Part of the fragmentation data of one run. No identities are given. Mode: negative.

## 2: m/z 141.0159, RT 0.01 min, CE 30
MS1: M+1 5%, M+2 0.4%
71.8908 18
83.0080 16
85.0785 16
88.9083 17
91.1252 16
106.0563 18
141.0196 100

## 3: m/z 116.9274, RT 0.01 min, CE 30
90.0083 1
99.9246 25
116.9269 100

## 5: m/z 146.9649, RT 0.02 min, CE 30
72.9197 80
75.8287 84
78.7535 100

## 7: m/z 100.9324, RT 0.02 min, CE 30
99.9245 77
100.9030 5
100.9246 39
100.9324 100
100.9667 7
101.0600 5

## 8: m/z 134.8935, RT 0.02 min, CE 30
95.1158 3
134.8935 100

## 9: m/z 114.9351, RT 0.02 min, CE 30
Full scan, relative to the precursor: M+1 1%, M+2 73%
114.9351 100
114.9600 1
115.0289 3

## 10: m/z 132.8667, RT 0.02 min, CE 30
132.8668 100
132.8989 1
133.0397 1
133.0500 1

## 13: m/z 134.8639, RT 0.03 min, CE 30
134.8329 1
134.8643 100
134.8934 12

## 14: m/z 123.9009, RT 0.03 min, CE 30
123.9009 100

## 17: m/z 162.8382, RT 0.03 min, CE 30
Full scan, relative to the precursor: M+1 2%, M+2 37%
125.8986 2
162.8382 100

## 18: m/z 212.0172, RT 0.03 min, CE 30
92.0493 27
134.0271 6
136.0426 18
141.0005 30
146.0965 42
148.1122 100
156.0115 20

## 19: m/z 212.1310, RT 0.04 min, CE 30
92.0493 24
134.0270 5
136.0427 21
141.0004 29
146.0965 44
148.1122 100
156.0114 19
212.1344 6

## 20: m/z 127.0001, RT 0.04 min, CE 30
118.2763 100

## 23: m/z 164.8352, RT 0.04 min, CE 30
74.9657 1
121.0282 2
164.8354 100

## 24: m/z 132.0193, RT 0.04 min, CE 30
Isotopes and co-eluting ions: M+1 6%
75.8779 25
77.0132 100
91.0289 44
132.0192 28

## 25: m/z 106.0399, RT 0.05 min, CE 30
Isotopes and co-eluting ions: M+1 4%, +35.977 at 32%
76.0762 2
77.3276 2
79.0289 3
83.8540 2
106.0398 100

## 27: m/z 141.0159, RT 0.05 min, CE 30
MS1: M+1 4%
71.0658 40
114.0090 76
141.0193 100

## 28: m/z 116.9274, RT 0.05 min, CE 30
99.9246 26
116.9261 100

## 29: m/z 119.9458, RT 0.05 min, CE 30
76.0618 48
99.9245 100

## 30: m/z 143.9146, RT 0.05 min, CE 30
99.9246 100
143.9144 11

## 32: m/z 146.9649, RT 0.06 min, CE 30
70.9186 74
74.0099 100
75.0690 77
80.9298 81
80.9909 82
88.0128 79
89.0219 82
92.9453 85
100.9221 94
101.9924 82
112.1183 86
127.8349 81
129.9093 82

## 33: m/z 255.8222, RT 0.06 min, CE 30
219.8452 100
255.8224 5

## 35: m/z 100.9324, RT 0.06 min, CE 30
70.0294 2
100.9323 100

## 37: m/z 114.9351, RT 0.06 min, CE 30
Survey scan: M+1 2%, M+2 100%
97.9302 2
114.9350 100

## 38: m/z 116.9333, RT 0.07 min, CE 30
99.9246 100

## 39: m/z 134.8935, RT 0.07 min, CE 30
99.9245 2
134.8936 100

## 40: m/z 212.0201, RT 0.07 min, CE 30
92.0494 30
134.0270 5
136.0428 23
141.0006 31
146.0966 46
148.1122 100
156.0115 20

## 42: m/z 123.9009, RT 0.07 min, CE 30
73.3602 1
73.8820 1
77.6215 1
78.8561 1
91.6036 1
105.3919 1
123.9009 100

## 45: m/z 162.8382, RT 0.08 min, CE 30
96.9354 1
116.9198 2
125.8988 15
127.8964 9
162.8383 100

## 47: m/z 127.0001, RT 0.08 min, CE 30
79.6338 97
82.0557 100

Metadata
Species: Homo sapiens
Mass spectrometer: Thermo Q Exactive HF hybrid Orbitrap
Study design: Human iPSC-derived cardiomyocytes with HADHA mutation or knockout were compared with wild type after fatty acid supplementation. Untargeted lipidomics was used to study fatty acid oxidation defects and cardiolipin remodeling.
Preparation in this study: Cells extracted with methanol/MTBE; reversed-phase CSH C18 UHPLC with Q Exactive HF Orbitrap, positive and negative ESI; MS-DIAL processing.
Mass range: lowmz
Material: iPSC-derived cardiomyocytes
Method: reversed phase C18, negative mode
Treatment: fatty acid supplementation
Time: 6 days
Genotype: HADHA mutant
Data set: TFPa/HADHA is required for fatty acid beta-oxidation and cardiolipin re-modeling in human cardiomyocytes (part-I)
